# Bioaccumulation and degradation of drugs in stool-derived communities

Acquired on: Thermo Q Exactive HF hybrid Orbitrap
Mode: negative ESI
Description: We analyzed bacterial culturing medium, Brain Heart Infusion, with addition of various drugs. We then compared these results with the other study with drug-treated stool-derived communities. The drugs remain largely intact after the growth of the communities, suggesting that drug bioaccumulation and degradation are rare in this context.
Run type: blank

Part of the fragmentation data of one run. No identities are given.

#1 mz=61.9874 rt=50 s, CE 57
* 61.9875   100
* 61.3359   1
* 62.0846   1

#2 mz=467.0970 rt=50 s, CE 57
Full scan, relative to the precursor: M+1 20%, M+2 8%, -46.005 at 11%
* 398.6287   100
* 135.1320   91
* 104.8542   86
* 132.7738   83
* 255.8632   83
* 112.3710   75
* 81.4473   74

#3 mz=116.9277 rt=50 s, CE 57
* 116.9277   100
* 99.9247   50
* 73.0285   18
* 104.9403   7

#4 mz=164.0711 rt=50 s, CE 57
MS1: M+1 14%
* 147.0445   100
* 164.0712   69
* 72.0083   26
* 154.7277   15
* 115.5739   15

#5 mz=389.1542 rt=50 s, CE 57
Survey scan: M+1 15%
* 183.0812   100
* 85.9116   59
* 68.9677   58
* 51.0756   57

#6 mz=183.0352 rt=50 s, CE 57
* 139.0918   100

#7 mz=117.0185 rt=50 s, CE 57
* 99.9250   100
* 73.0285   27
* 117.0187   6

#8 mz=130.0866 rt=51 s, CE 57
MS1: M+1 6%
* 130.0865   100
* 62.6613   7
* 54.3076   7
* 78.7290   7
* 63.7039   6
* 55.7029   6

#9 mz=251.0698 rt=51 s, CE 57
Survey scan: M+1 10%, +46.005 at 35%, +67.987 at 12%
* 183.0819   100
* 139.0924   24
* 137.0986   15
* 235.0092   13
* 123.1384   11
* 161.8145   10

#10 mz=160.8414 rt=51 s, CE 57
* 160.8414   100
* 116.9276   55
* 99.9248   17
* 142.9244   11
* 62.9684   9
* 139.0075   8
* 59.0129   8

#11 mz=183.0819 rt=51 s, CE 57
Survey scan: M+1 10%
* 183.0818   100
* 139.0918   89
* 80.0382   4
* 70.4262   4
* 149.6956   4
* 103.3994   4
* 67.3746   4

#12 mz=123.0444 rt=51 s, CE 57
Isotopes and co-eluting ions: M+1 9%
* 123.0444   100
* 81.0336   89
* 104.6092   70
* 118.4676   68
* 65.1378   66
* 76.7629   62
* 118.8839   60
* 51.8649   59

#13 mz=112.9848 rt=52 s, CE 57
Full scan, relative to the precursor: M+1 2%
* 68.9949   100

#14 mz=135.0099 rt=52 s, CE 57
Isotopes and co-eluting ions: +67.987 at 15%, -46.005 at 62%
* 62.0582   100
* 60.7966   93
* 61.8602   90
* 84.2454   89
* 125.8388   89

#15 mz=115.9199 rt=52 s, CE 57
* 115.9200   100
* 99.9250   80
* 66.0068   13

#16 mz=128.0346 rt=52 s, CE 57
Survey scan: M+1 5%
* 128.0344   100
* 83.0802   8

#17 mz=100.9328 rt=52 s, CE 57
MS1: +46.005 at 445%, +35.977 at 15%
* 99.9250   100
* 100.9323   15

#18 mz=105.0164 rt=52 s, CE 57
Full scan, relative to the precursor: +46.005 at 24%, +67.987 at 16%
* 90.9113   100
* 51.7292   97
* 82.1737   90

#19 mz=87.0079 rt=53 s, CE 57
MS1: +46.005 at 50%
* 87.0081   100
* 64.5204   68

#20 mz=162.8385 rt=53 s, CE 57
* 162.8387   100
* 92.9950   10
* 118.9918   10
* 94.0412   7
* 117.0125   7

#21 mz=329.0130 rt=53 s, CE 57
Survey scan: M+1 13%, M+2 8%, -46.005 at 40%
* 223.2104   100
* 283.0059   100
* 252.2706   95
* 81.9041   93
* 179.8795   92
* 187.1594   87

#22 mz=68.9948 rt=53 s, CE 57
* 68.9948   100
* 58.4536   9
* 57.8612   7
* 55.8004   6

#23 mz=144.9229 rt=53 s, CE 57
* 87.0077   100
* 115.9201   54
* 127.9355   19
* 119.2640   19
* 65.1096   19
* 109.5855   18

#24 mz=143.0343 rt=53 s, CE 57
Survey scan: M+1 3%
* 99.0444   100
* 51.5634   84
* 79.9450   76
* 75.7307   73

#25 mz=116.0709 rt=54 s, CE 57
* 99.9250   100
* 116.0709   67
* 70.9401   10

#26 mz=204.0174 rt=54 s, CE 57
* 158.0116   100
* 130.0168   42
* 155.9184   21
* 77.0470   19

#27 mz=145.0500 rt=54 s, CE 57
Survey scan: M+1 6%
* 87.0079   100
* 115.9199   64
* 83.0491   19
* 100.9533   18

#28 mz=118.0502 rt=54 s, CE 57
* 100.9250   100
* 74.0237   55
* 72.0080   38

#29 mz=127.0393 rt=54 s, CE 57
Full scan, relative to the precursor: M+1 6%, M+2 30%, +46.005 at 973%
* 83.0490   100
* 95.0354   55
* 79.0179   51
* 102.0733   49

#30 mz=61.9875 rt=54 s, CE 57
* 61.9875   100

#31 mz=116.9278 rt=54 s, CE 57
* 116.9277   100
* 99.9249   72
* 73.0286   12
* 64.0820   4

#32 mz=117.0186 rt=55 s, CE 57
* 99.9250   100
* 73.0287   25
* 100.9248   6

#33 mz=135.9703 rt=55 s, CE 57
* 135.9702   100
* 111.8857   24
* 131.5063   20
* 73.5093   18

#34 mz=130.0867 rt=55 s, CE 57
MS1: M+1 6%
* 130.0867   100
* 99.9249   9
* 93.4144   7
* 63.3954   6
* 96.6866   6
* 69.7029   6
* 91.2449   6

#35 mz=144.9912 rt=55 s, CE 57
* 87.0078   100
* 115.9199   75
* 118.4681   23
* 53.4981   20
* 89.1687   19
* 83.7864   18

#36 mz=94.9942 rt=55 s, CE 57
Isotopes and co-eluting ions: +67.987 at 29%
* 94.9941   100
* 57.4481   36
* 89.4458   31
* 58.9342   30

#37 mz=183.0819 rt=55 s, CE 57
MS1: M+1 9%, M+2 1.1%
* 183.0820   100
* 139.0919   77
* 94.9160   10
* 68.9948   7
* 112.9848   6
* 138.9062   5
* 169.9897   3

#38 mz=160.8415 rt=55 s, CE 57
* 160.8416   100
* 116.9277   82
* 99.9252   19
* 142.9248   15
* 104.9402   8

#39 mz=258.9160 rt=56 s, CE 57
* 224.9876   100

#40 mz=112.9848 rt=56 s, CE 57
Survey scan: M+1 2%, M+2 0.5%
* 68.9949   100

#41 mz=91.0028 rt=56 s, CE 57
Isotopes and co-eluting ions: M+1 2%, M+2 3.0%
* 73.8099   100

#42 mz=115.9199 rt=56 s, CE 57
* 115.9198   100
* 99.9247   75
* 103.9194   8
* 63.0447   7

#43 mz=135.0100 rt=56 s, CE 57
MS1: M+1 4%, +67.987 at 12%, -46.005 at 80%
* 104.9396   100
* 91.5725   100
* 74.4369   96

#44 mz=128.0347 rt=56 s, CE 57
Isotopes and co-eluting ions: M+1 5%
* 128.0345   100
* 88.7405   8

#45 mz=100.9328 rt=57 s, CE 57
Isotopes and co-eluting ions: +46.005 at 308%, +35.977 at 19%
* 100.9327   100
* 73.6660   79
* 91.6984   74

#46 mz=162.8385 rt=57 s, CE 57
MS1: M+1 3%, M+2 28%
* 162.8383   100
* 118.9923   11
* 146.9486   9
* 61.9026   8

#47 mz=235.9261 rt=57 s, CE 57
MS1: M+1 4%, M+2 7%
* 233.0591   100
* 54.5038   94
* 118.9292   93
* 75.5375   93
* 196.8490   87
* 76.3403   86
* 56.8281   84
* 61.5384   76

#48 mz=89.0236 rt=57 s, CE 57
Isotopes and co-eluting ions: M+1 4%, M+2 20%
* 89.0233   100
* 62.8098   28
* 75.9897   26
* 54.8495   26
* 84.0147   26

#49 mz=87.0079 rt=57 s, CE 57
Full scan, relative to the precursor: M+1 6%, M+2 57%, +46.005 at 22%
* 66.8308   100
* 56.6106   95
* 77.8254   91
* 54.7293   84

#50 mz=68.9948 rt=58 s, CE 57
* 68.9948   100
* 52.2490   6

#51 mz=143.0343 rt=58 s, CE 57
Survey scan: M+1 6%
* 99.0447   100
* 104.9609   89
* 97.8570   77
* 64.8549   70

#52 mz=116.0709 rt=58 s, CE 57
* 99.9250   100
* 116.0709   71
* 86.9405   10

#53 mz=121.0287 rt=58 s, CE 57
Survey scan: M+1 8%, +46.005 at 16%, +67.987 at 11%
* 121.0286   100
* 104.9497   16
* 84.9178   15
* 74.0324   13

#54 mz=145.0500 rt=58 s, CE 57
* 115.9201   100
* 87.0077   86
* 99.9247   24
* 55.6917   18
* 97.6154   17

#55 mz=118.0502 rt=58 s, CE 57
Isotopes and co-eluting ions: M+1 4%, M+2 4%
* 100.9249   100
* 74.0238   76
* 72.0076   55

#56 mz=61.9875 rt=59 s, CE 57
* 61.9874   100
* 51.5928   2

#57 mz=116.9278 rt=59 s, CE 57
* 116.9277   100
* 99.9250   70
* 73.0286   58
* 99.0086   5

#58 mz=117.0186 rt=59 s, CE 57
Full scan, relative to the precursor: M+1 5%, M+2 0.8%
* 99.9249   100
* 73.0286   83
* 117.0184   15
* 99.0077   8
* 100.9248   7

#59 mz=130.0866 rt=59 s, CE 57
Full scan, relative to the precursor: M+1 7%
* 130.0867   100
* 78.1336   7

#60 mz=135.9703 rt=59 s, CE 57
* 135.9700   100
* 79.0507   24
* 102.6096   23
* 56.5845   22
* 53.8557   21
* 60.3133   21
* 69.5669   21
* 51.3115   21
* 54.2758   20

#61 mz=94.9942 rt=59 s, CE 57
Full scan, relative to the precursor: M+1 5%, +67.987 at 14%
* 94.9941   100
* 82.4112   26
* 66.6159   25
* 62.4078   23
* 70.1131   22
* 67.6869   20

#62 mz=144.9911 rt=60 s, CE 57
* 115.9201   100
* 87.0077   67
* 110.9767   22
* 82.6211   22
* 60.1182   20
* 80.7017   18

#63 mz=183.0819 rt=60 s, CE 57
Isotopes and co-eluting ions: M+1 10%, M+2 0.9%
* 183.0819   100
* 139.0916   72
* 94.9163   22
* 112.9849   13
* 68.9948   10
* 138.9073   10
* 160.0454   6
* 145.0372   6

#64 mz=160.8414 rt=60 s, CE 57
* 160.8414   100
* 116.9277   52
* 99.9248   13
* 142.9234   11
* 64.0572   7

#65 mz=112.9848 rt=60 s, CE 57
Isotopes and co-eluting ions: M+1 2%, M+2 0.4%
* 68.9948   100
* 112.9849   4

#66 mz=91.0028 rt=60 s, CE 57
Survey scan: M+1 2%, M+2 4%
* 85.1072   100
* 88.3024   93

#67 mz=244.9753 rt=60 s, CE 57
* 4491.9087   100
* 2430.9438   93
* 2190.7917   90
* 2159.1194   89
* 1900.2405   82
* 483.4142   72
* 668.1121   71

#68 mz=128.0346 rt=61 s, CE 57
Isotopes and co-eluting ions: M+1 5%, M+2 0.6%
* 128.0345   100
* 55.2628   7
* 84.7371   7
* 92.6352   7
* 69.0324   6
* 63.0147   6

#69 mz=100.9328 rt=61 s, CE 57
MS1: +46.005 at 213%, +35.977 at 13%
* 100.9324   100
* 92.6620   80
* 50.9338   78

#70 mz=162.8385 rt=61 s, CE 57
* 162.8383   100
* 118.9913   11
* 104.9451   9
* 84.0171   8
* 132.0760   8
* 118.9260   7
* 83.9595   7

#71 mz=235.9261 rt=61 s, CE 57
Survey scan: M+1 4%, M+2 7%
* 87.9235   100
* 162.6337   100
* 230.5920   99
* 176.2621   95
* 121.0069   92
* 65.9781   76
* 75.8058   73

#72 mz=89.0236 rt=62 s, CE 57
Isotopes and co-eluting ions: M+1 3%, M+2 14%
* 89.0235   100
* 63.9866   44

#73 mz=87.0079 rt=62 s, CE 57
* 70.4321   100
* 52.1407   94
* 55.1211   90

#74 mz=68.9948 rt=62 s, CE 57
* 68.9949   100
* 53.4503   6
* 62.7197   6
* 52.8740   6
* 52.8448   5
